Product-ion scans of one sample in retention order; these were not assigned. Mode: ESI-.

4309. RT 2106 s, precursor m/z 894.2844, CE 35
# above 50% of base peak
445.155 446.211 447.510 448.665
# 20-50%
404.071 650.395
# 5-20%
390.009 499.098 779.484

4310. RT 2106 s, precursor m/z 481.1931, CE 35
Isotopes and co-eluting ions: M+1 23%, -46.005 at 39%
# above 50% of base peak
421.340 463.332
# 20-50%
157.053 161.064 175.051 305.223 319.323 335.167 349.214 365.281 445.242 462.688
# 5-20%
331.357 363.152 364.099 375.226 393.303 401.380 409.377 419.177 429.054 436.964

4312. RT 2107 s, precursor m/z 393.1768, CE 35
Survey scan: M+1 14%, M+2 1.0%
# above 50% of base peak
347.022
# 20-50%
365.243 375.300
# 5-20%
168.974 195.129

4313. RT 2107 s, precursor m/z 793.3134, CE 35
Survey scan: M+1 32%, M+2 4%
# above 50% of base peak
460.151 732.550
# 20-50%
271.054 399.063 498.451 509.142 617.330 763.714

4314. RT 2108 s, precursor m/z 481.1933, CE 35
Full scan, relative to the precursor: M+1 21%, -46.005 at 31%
# above 50% of base peak
421.248 463.186
# 20-50%
174.906 305.249 335.149 349.252 363.133 364.302 365.295 401.314 435.266 445.194
# 5-20%
156.968 160.964 319.194 337.020 405.335 418.324 419.226 429.108 434.488 462.458

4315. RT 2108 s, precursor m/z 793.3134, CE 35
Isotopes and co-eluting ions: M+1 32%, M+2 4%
# above 50% of base peak
615.401 633.234
# 20-50%
362.266 427.087 452.714 498.894 507.126 561.476 584.469 735.174
# 5-20%
453.318 749.320

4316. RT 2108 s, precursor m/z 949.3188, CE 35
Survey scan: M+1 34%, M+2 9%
# above 50% of base peak
371.202 445.125 481.135 503.004 555.708 863.300
# 20-50%
305.022 329.230 355.258 467.067 663.398 678.153 904.543
# 5-20%
498.915 501.055 642.407 662.116 771.251 931.446

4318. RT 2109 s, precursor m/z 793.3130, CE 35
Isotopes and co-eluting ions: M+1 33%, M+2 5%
# above 50% of base peak
557.202 709.277 751.902 777.299
# 20-50%
367.041 481.201 508.913 608.326 615.557 633.242 635.284 639.254 646.293 677.660 679.532 692.834 761.071

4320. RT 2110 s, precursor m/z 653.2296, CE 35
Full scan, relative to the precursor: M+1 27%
# above 50% of base peak
609.140
# 20-50%
283.007
# 5-20%
635.251
# below 5%
477.094 561.260 567.159 607.519

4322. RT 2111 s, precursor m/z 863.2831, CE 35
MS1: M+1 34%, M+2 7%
# above 50% of base peak
445.133
# 5-20%
818.895
# below 5%
515.276 567.220 568.292 687.264

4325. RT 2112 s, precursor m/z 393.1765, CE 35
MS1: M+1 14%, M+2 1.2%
# above 50% of base peak
179.198 350.076
# 20-50%
213.835 231.963 265.273 336.334 376.045
# 5-20%
307.190 334.383

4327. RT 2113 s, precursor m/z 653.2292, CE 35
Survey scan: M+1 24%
# above 50% of base peak
609.095
# 20-50%
283.005
# 5-20%
635.310
# below 5%
447.268 567.296

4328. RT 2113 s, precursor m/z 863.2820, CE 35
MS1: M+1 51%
# above 50% of base peak
445.282
# 5-20%
569.198 819.038
# below 5%
765.506 775.168

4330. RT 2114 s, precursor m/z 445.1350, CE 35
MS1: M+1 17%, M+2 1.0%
# above 50% of base peak
269.129 385.064 427.256
# 20-50%
160.925 175.019 383.225
# 5-20%
156.978 327.254 409.239
# below 5%
143.017 158.947 201.053 309.074 365.301

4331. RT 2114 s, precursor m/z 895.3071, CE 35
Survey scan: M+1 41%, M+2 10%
# above 50% of base peak
445.115
# 20-50%
405.211
# 5-20%
363.336 449.155 456.255 733.235 739.415 765.534 877.126
# below 5%
408.315 448.099 470.087 497.308 551.279 555.324 563.309 655.383 719.055 763.401 831.767 851.423 872.239

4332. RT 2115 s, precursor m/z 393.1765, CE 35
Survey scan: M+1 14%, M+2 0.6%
# above 50% of base peak
178.922 179.973 348.057
# 20-50%
376.353
# 5-20%
130.838 143.012 160.954 162.044 230.902 260.285 346.886 350.177
# below 5%
113.122 243.269 318.224 334.346

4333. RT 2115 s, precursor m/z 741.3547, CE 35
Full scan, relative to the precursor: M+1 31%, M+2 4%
# above 50% of base peak
697.293 723.186
# 20-50%
579.289 609.136
# 5-20%
285.019 331.259 367.184 447.050 530.288 531.239 555.186 555.995 565.351 569.271 600.139 605.518 611.295 619.054 626.184 627.130 655.348 707.585

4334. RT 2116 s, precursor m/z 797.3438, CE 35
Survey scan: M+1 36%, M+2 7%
# above 50% of base peak
467.128 569.265 587.398 735.089 753.313 779.381
# 20-50%
445.378 468.252 488.941 499.106 517.059 527.193 613.244 621.222 634.496 664.628 671.662 690.270 695.527 730.176 738.799 744.907

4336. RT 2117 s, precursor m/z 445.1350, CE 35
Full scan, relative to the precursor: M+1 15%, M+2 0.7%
# above 50% of base peak
269.164 385.237 427.182
# 20-50%
161.072 175.041 383.286
# 5-20%
157.051 251.037 327.175 337.258 401.238 409.204
# below 5%
129.064 142.952 159.003 172.952 309.207 323.375 339.255

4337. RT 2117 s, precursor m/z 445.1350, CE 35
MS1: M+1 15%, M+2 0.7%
# above 50% of base peak
386.198 428.248
# 20-50%
175.081 269.229 270.136 384.190
# 5-20%
156.916 157.983 160.977 175.989 200.897 328.174 383.321 385.269 402.180 410.217 427.135
# below 5%
130.031 159.051 162.077 327.384 409.452

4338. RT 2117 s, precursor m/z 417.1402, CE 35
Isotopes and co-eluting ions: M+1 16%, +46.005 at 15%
# above 50% of base peak
310.970
# 20-50%
293.106
# 5-20%
220.758 250.799
# below 5%
143.014 148.958 152.041 152.976 161.044 191.100 207.186 241.059 255.268 281.118 357.240 371.309

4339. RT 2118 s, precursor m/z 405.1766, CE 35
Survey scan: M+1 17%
# above 50% of base peak
345.240
# 20-50%
363.171
# 5-20%
201.148 241.140 367.115 387.200
# below 5%
119.111 161.055 164.968 183.184 220.940 243.193 317.172 327.081 357.331

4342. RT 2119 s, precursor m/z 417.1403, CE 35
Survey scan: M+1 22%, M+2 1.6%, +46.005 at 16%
# above 50% of base peak
310.941
# 20-50%
241.127 293.151
# 5-20%
142.955 150.999 152.095 160.905 163.198 190.928 255.215 285.205 373.085 399.073
# below 5%
120.971 149.009 174.975 200.221 204.932 221.017 267.195 327.079 329.235

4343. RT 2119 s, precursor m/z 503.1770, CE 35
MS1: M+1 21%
# above 50% of base peak
443.292 485.176
# 20-50%
174.953 327.168 441.187 467.241
# 5-20%
157.049 161.042 165.014 337.171 370.984 385.212 397.324 423.275 457.268 458.103 461.135
# below 5%
261.036 411.450 439.302 459.207 484.075

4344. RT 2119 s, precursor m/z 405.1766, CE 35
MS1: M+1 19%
# above 50% of base peak
345.165
# 20-50%
363.183
# 5-20%
160.989 183.026 201.087 241.047
# below 5%
142.954 165.061 225.042 253.944 326.985 333.387 361.118 367.285 387.463

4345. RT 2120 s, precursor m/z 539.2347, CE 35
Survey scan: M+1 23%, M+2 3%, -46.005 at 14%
# above 50% of base peak
493.252
# 5-20%
377.189
# below 5%
215.089 363.113 521.302

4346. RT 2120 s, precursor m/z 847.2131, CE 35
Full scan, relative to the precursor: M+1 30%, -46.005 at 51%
# above 50% of base peak
829.337
# 20-50%
389.995 445.207 670.465 802.400 803.194
# 5-20%
400.937 446.507 461.103 496.355 505.167 577.075 639.073 656.310 671.221 697.125 757.247 761.115 775.293 787.654 798.463 799.344

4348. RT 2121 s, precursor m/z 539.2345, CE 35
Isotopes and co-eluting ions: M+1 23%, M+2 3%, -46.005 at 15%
# above 50% of base peak
493.218
# 5-20%
377.270
# below 5%
215.252 363.241 521.329

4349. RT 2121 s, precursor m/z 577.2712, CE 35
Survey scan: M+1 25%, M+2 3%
# above 50% of base peak
531.286
# below 5%
533.200

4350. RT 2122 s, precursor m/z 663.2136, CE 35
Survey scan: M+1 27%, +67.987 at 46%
# above 50% of base peak
219.118 285.170 295.141 305.116 339.142 381.131 399.159 441.223 577.209 618.902 645.221
# 20-50%
220.899 248.993 321.105 322.973 377.210 403.051 423.080 483.406 484.892 616.837 644.456

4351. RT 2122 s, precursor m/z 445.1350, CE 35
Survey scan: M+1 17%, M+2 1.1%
# above 50% of base peak
428.211
# 20-50%
161.055 175.095 270.106 384.203 385.324 386.161
# 5-20%
156.931 176.041 269.140 283.232 284.194 328.232 402.015 427.340
# below 5%
157.994 159.131 160.183 161.928 400.192 409.143 410.505

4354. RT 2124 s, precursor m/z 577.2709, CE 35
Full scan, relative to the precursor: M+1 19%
# above 50% of base peak
531.288
# below 5%
533.066

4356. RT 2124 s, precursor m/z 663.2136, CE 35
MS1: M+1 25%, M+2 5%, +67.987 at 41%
# above 50% of base peak
285.240 339.169 381.236 576.986 619.181 645.185
# 20-50%
201.214 218.890 220.996 241.124 243.181 261.129 267.201 305.166 399.177 423.240 441.155 465.214 489.215 501.233 525.602 573.108

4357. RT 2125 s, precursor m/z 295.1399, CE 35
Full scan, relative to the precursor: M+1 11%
# above 50% of base peak
100.996 104.965
# 5-20%
193.079 251.210
# below 5%
102.905 166.024 207.148 233.096 237.270 277.165

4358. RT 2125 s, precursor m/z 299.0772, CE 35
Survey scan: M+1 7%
# above 50% of base peak
136.939
# 5-20%
284.048
# below 5%
92.978

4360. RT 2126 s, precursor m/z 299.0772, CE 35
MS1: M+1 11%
# above 50% of base peak
136.975
# below 5%
284.140

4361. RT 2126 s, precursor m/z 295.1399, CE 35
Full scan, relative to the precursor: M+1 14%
# above 50% of base peak
100.983 105.031
# 5-20%
193.138 251.147
# below 5%
233.138

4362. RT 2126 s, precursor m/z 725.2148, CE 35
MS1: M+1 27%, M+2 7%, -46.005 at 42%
# above 50% of base peak
678.984 681.423
# 20-50%
299.159 517.068 563.117 680.410 707.243
# 5-20%
322.829 338.668 383.257 429.268 454.997 549.518 583.085 604.444 627.174 633.251 653.444 664.640 676.989 695.541 706.423

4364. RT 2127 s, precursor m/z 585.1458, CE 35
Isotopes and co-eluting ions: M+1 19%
# above 50% of base peak
285.134
# 5-20%
299.154 541.298
# below 5%
463.177 538.633 540.369 566.435 567.280

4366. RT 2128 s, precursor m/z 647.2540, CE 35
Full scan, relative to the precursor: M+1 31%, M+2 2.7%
# above 50% of base peak
299.033
# 20-50%
443.295 485.168 611.116 629.237
# 5-20%
216.985 285.078 286.104 305.258 337.248 359.276 375.138 384.923 439.286 509.254 529.362 541.365 561.140 563.426 601.314 603.148 605.551

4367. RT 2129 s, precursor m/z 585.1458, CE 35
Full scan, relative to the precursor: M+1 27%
# above 50% of base peak
285.170
# 5-20%
299.126 463.286
# below 5%
423.297 537.941 541.148 566.191 567.267

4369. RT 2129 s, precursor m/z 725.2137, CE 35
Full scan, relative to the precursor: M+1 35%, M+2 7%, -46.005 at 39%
# above 50% of base peak
298.965 517.068 679.079 681.201 707.228
# 20-50%
337.103 627.328 639.288 680.383 706.247
# 5-20%
242.942 295.310 376.092 417.159 440.853 447.332 487.084 519.095 548.399 563.274 586.828 657.091

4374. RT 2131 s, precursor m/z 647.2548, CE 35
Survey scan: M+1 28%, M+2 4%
# above 50% of base peak
299.104 443.192 629.325
# 20-50%
509.196 611.299
# 5-20%
285.215 306.273 306.968 309.376 337.211 347.324 444.066 445.271 463.412 465.288 485.284 561.571 585.062 601.186 602.484 603.397 624.428

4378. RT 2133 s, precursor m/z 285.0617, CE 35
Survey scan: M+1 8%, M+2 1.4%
# above 50% of base peak
153.031
# 20-50%
152.076
# 5-20%
108.987 165.081
# below 5%
107.964 151.040 163.053 179.133 225.105

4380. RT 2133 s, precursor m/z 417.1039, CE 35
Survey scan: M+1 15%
# above 50% of base peak
241.067
# 20-50%
150.987 152.061 163.067 285.111
# 5-20%
153.036 176.946 179.019 207.081 223.092 267.083 399.085
# below 5%
123.047 133.024 175.095 193.133 219.010 225.182 310.961 373.241

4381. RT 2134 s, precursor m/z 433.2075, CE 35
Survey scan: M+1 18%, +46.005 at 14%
# above 50% of base peak
253.200 271.068 389.320 415.010
# 20-50%
133.171 167.093 178.928 191.038 299.939 301.134 303.056 347.168 374.197
# 5-20%
161.054 195.213 218.847 283.274 323.106 369.291 388.053 390.160 401.426

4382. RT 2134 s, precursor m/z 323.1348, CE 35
# above 50% of base peak
112.881 118.936 142.993
# 20-50%
101.073 130.894 160.935 179.019
# 5-20%
98.948 148.987 235.096
# below 5%
95.102 117.080 124.968 181.071 262.299 279.172 280.300 305.110

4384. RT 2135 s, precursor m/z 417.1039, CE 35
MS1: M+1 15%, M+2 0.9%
# above 50% of base peak
151.943 241.153
# 20-50%
163.059 179.041 285.068
# 5-20%
150.998 153.044 175.066 177.041 207.044 219.117 223.151 267.124 399.165
# below 5%
133.025 193.134 225.060 373.319

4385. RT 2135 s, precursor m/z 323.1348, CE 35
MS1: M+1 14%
# above 50% of base peak
100.960 113.008 119.010 143.006 161.007
# 20-50%
130.969 178.999
# 5-20%
124.958 148.870 234.921
# below 5%
96.913 115.019 263.066 265.229 279.186

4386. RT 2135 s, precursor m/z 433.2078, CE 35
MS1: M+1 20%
# above 50% of base peak
271.091 387.333 415.075
# 20-50%
125.089 301.348 313.082 330.072
# 5-20%
160.949 168.849 195.134 237.100 254.269 256.173 256.825 284.903 345.269 389.309

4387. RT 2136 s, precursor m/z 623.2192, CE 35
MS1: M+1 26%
# above 50% of base peak
299.147 485.133
# 20-50%
347.183 461.057
# 5-20%
249.115 255.122 283.134 285.094 298.030 313.284 323.174 341.191 353.010 579.246 605.203
# below 5%
240.066 273.066 284.094 371.227 486.209 499.167 577.306

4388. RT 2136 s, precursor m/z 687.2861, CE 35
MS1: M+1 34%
# above 50% of base peak
643.039 668.351 668.984
# 20-50%
299.067 341.212 505.494 506.272 524.308 525.209 547.416 565.478 641.155 651.346 655.266 669.640
# 5-20%
300.219 365.186 387.193 447.232 469.266 543.205 581.875

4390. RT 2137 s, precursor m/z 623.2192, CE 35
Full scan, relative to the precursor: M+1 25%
# above 50% of base peak
299.210 485.179
# 20-50%
347.240 461.198
# 5-20%
273.149 283.105 284.148 285.251 298.177 313.226 323.120 341.156 371.071 579.389 605.398
# below 5%
221.156 239.046 240.047 255.096 383.076 411.135 503.166

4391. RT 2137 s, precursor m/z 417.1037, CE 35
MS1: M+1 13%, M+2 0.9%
# above 50% of base peak
152.013 241.098
# 20-50%
151.045 285.038
# 5-20%
153.011 163.060 177.001 179.038 207.061 219.071 242.176 266.990 286.158 373.179 399.102
# below 5%
123.075 133.125 174.999 193.150 223.038 225.113 400.151

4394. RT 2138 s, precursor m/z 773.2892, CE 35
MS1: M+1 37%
# above 50% of base peak
299.153 473.193
# 20-50%
611.183 729.140
# 5-20%
371.196 465.868 472.149 532.978 568.227 608.874 610.056 625.222 687.299 712.322 737.952 755.450
# below 5%
471.142 565.211 597.188 634.058 681.231 754.275

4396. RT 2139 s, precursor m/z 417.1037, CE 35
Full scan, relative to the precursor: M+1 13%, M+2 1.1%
# above 50% of base peak
241.050
# 20-50%
151.070 151.970 285.042
# 5-20%
153.002 163.040 177.064 179.022 207.005 219.090 242.149 267.052 286.133 399.106
# below 5%
123.095 133.014 164.156 175.017 193.076 223.117 225.176 373.162

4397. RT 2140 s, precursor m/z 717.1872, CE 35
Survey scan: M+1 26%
# above 50% of base peak
579.318 639.194 699.238
# 20-50%
299.074 342.277 373.286 406.271 411.235 416.122 417.377 431.109 449.124 538.305 553.233 555.384 588.293 619.024 629.021 630.212 637.060 673.349
# 5-20%
577.211

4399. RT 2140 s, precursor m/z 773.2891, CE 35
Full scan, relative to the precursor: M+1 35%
# above 50% of base peak
473.200
# 20-50%
299.152
# 5-20%
417.220 470.940 472.119 610.212 611.225 687.201 729.140 755.341
# below 5%
340.906 393.395 509.873 545.483 596.333 632.923 633.796 635.128 683.583 713.395 735.092 737.413

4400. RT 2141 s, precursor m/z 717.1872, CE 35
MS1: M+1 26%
# above 50% of base peak
630.181 674.088 700.402
# 20-50%
341.359 454.185 469.982 481.034 517.730 541.552 556.124 597.017 609.875 682.362 684.330
# 5-20%
305.802 347.424 417.149 418.230 538.376 591.989 656.920 699.084

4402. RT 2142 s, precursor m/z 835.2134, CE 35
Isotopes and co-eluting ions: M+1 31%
# above 50% of base peak
417.070
# 5-20%
447.190 471.513 493.105 497.451 557.232 639.454 658.365 703.567 731.445 749.022 791.201 817.289
# below 5%
440.274 466.083 474.144 513.115 534.940 641.191 673.643 719.684 811.423

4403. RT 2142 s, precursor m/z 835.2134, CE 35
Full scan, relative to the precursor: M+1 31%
# above 50% of base peak
417.241 639.890 718.662 792.450 818.419
# 20-50%
470.040 538.297 567.800 572.714 791.504
# 5-20%
418.259 501.061 507.403 668.464 803.259

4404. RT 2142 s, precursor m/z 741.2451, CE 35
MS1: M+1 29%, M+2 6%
# above 50% of base peak
579.140
# 20-50%
603.202
# 5-20%
418.229 419.154 441.268 723.277
# below 5%
417.272 440.393 543.104 679.427 697.276

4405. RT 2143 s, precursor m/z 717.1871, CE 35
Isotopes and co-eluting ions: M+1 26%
# above 50% of base peak
358.830 454.025 468.412 574.235 614.001 625.423 676.591
# 20-50%
376.964 467.340 470.245 486.196 541.584 555.315 596.953 674.374 681.077 683.211 699.044 700.529 701.529
# 5-20%
403.926 514.690

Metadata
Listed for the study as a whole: Petroselinum crispum, blank sample
Mass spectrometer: LTQ-FT (Thermo Fisher Scientific)
Sample: tissue: shoot; cultivar: Paramount; organism: Petroselinum crispum; treatment: greenhouse grown
Data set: LC-MS analysis of parsley
